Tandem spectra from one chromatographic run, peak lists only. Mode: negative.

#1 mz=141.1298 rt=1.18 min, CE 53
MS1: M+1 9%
75.0545:22
85.0664:87
91.9758:32
113.0986:93
141.1301:100

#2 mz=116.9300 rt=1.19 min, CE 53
50.9639:13
54.1673:12
54.3823:12
99.9270:100
113.6600:15
116.9301:75

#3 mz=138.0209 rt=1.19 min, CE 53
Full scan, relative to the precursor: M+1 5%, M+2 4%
108.0230:69
138.0211:100

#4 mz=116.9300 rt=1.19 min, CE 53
53.1474:73
66.5362:91
67.3817:74
75.4303:77
106.6523:100

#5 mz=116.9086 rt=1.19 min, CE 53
54.0924:14
61.8355:16
84.1579:15
99.9268:100
109.1077:18

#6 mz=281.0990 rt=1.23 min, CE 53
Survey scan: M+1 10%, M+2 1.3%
61.9883:100
71.1180:23
87.6155:22
129.3247:23
203.6919:22
236.5495:23

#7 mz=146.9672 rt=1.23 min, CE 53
51.7043:24
61.9884:100
62.9183:24
64.2626:29
64.8561:24
67.5944:25
71.3138:23
96.3447:27
107.2776:27
139.0298:26

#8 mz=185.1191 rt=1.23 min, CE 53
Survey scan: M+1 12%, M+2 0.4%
54.2141:11
59.0137:100
91.9739:13
111.1158:11
111.6652:11
126.7952:14

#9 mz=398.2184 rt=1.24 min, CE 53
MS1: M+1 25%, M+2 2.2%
51.9893:23
61.9883:100
91.9750:58
162.1509:35
216.0136:32
358.9598:38

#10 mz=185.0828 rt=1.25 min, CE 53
59.0138:100
85.0665:15
113.0983:12
141.1296:13

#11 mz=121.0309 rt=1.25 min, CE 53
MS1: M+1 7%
50.0195:17
52.0879:17
53.7049:18
57.1435:17
66.5634:20
83.7691:21
121.0309:100

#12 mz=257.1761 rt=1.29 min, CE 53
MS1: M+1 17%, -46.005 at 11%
69.8788:63
117.1025:84
144.0577:90
154.9371:82
169.9203:100
257.1762:100

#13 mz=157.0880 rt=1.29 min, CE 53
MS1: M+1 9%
51.0988:18
55.6542:21
59.0137:100
68.9977:23
105.0001:20

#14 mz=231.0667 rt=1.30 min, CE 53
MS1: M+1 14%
53.0247:27
91.9755:76
143.0509:48
151.0413:71
187.0771:100

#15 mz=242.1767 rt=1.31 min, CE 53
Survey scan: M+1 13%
54.0813:44
57.9985:40
76.0185:45
101.1136:48
242.1769:100

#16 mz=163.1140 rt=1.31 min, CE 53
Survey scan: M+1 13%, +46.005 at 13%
51.5982:80
67.9003:100
70.5181:79
107.0353:83
125.2546:87

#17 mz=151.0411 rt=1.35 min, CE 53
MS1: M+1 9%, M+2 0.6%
106.0433:3
107.0516:100
121.0310:5
151.0413:17

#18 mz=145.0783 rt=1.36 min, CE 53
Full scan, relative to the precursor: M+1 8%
54.3504:6
69.5873:7
74.1721:8
75.1934:10
82.3829:8
99.0825:20
145.0784:100

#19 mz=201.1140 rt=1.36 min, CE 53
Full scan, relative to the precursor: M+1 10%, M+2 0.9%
57.0342:15
57.8888:14
91.9754:21
100.0562:15
139.1141:85
170.1008:16
201.1142:100

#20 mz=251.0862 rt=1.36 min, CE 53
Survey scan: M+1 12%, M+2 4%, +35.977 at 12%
65.0667:6
88.0410:16
91.9783:7
145.0783:100
160.9583:8

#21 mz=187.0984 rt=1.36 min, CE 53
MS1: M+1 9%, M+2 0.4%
57.0344:4
91.9734:5
97.0669:13
110.0542:3
123.0829:12
125.0985:100
143.0514:6
187.0986:69

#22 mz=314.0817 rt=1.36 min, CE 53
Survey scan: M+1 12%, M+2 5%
51.8921:42
60.5674:49
60.8159:41
69.2220:42
71.0792:43
72.3269:49
91.9747:100
108.5223:45

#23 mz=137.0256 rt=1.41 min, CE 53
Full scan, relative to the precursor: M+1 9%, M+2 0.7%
65.0396:8
93.0354:100
137.0257:18

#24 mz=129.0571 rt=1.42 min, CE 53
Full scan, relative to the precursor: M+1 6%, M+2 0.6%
67.5957:100
73.9903:100
77.8306:96
84.4802:97
93.1337:96
97.6642:95

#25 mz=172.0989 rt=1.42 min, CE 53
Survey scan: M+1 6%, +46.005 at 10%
53.9883:9
56.0433:9
68.8834:10
82.0526:10
98.0843:11
130.0888:100
131.0678:9
134.8538:9
161.9889:10
172.0989:35

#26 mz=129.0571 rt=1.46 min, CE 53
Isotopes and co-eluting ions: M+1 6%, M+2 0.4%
57.0345:4
70.9463:3
85.0301:100
101.0255:38
129.0570:23

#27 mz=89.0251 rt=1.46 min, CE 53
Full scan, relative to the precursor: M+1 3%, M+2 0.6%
71.0140:3
87.0092:2
89.0250:100

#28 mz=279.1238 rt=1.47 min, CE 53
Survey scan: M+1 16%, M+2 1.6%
79.9577:29
95.9533:8
96.9611:100
153.9920:3
191.1451:59
235.1345:16
279.1242:29

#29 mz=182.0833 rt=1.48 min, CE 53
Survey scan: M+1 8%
61.9457:13
136.0783:18
138.0943:26
157.8499:13
182.0830:100

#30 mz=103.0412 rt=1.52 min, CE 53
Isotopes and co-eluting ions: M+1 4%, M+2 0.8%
57.0344:17
59.0137:100
73.0297:10
103.0413:44

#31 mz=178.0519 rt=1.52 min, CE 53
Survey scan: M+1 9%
132.0468:5
134.0626:100
178.0520:99

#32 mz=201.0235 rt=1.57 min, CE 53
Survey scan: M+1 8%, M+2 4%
79.9577:34
80.9655:2
106.0437:24
121.0673:100
201.0235:46

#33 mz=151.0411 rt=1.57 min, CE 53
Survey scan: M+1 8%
93.0309:31
95.0142:20
96.0182:48
107.1224:22
109.0263:38
137.0209:100

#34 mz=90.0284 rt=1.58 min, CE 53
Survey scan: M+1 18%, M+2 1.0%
72.0174:3
88.0128:2
90.0285:100

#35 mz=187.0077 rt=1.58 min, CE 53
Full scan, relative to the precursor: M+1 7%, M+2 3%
79.9577:24
80.9657:2
106.0436:5
107.0516:100
115.0222:23
123.0467:4
187.0079:25

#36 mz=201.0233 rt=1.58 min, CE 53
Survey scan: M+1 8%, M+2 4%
79.9577:42
80.9570:3
80.9657:3
106.0437:7
107.0469:21
121.0672:10
122.0706:100

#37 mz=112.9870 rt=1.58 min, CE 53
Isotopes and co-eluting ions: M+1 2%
68.9958:100
112.9870:5

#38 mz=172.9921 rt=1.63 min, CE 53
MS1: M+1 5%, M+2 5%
53.8979:5
79.9576:17
91.9765:8
93.0355:11
94.0386:100

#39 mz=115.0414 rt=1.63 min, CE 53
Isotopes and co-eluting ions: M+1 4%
72.1460:12
74.5720:10
76.0170:10
86.6597:11
87.0459:17
115.0414:100

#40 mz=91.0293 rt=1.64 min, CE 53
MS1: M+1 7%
64.1813:2
79.9863:2
84.9118:2
91.0293:100

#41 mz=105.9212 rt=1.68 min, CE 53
83.1103:1
101.0679:1
105.9213:100

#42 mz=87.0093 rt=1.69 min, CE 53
50.9700:17
69.0346:74
87.0095:100

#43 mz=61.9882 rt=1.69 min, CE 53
61.9883:100

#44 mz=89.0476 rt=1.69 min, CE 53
71.0139:100
72.9930:17
87.0095:63

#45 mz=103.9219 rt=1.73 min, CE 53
67.0199:13
91.9746:30
103.9221:100

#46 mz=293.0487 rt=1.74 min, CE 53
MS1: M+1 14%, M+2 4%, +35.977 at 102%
79.9576:34
81.0349:3
96.9609:4
108.0230:2
122.0387:33
125.0259:2
137.0252:3
169.1033:3
171.0823:8
213.0929:100
293.0492:61

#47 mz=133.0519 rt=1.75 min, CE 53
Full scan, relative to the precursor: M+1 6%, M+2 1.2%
72.9935:96
73.9633:43
73.9968:100
75.0090:79
76.0123:53
79.9576:64
80.0147:39
80.9660:45

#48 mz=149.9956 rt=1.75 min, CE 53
54.3792:41
58.7288:41
59.3149:45
64.0955:45
66.6917:45
66.7296:47
74.3672:40
90.3880:48
107.3634:56
135.3285:54
144.8587:56
149.9956:100

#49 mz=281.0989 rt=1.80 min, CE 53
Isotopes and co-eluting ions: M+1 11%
53.9346:15
61.9882:59
66.0349:100
91.9763:35
92.0301:18
195.1153:33
225.8205:19
268.1611:21

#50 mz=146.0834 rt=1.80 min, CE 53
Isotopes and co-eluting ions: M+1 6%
71.0503:100
82.9597:18
99.0460:25
116.0726:22
146.0836:88

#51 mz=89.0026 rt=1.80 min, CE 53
71.0140:100
87.0092:60

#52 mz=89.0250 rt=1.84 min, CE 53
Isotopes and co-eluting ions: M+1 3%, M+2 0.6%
71.0140:3
87.0093:3
89.0250:100

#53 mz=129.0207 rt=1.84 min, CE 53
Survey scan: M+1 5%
84.9439:9
85.0301:100
101.0256:37
129.0207:41

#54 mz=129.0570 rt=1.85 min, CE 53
85.0301:100
101.0256:35
129.0571:11

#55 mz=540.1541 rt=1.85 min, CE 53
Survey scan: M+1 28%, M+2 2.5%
53.0600:26
79.9577:35
91.9748:84
97.9090:35
119.0520:47
121.0311:84
135.0814:32
239.2473:41
241.0875:48
318.9677:34
321.0435:100
355.7296:36
412.8470:35

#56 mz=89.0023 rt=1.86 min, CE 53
71.0139:100
87.0094:70

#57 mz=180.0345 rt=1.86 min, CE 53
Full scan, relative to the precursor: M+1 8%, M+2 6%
79.9577:100
90.9716:3
116.0731:5
180.0346:12

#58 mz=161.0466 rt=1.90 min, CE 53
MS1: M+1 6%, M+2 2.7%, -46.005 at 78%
52.5484:7
56.6322:8
87.0094:100
99.0461:15

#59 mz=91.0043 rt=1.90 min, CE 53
52.8433:100
53.8443:90
54.2994:86
57.2058:91

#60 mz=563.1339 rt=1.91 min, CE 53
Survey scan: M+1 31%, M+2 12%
79.8817:39
79.9577:47
119.0517:77
121.0311:100
241.0880:75
321.0455:55
410.2956:44

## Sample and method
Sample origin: Rattus norvegicus
Instrument: Thermo Q Exactive Orbitrap
Preparation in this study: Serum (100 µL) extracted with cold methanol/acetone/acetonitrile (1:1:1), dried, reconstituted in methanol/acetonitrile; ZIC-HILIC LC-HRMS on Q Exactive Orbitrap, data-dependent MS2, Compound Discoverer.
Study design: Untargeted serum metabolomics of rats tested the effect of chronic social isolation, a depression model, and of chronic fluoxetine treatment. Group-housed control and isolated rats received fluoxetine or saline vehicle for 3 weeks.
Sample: health: control (group housed); material: serum; treatment: vehicle (saline); time: 3 weeks treatment
Data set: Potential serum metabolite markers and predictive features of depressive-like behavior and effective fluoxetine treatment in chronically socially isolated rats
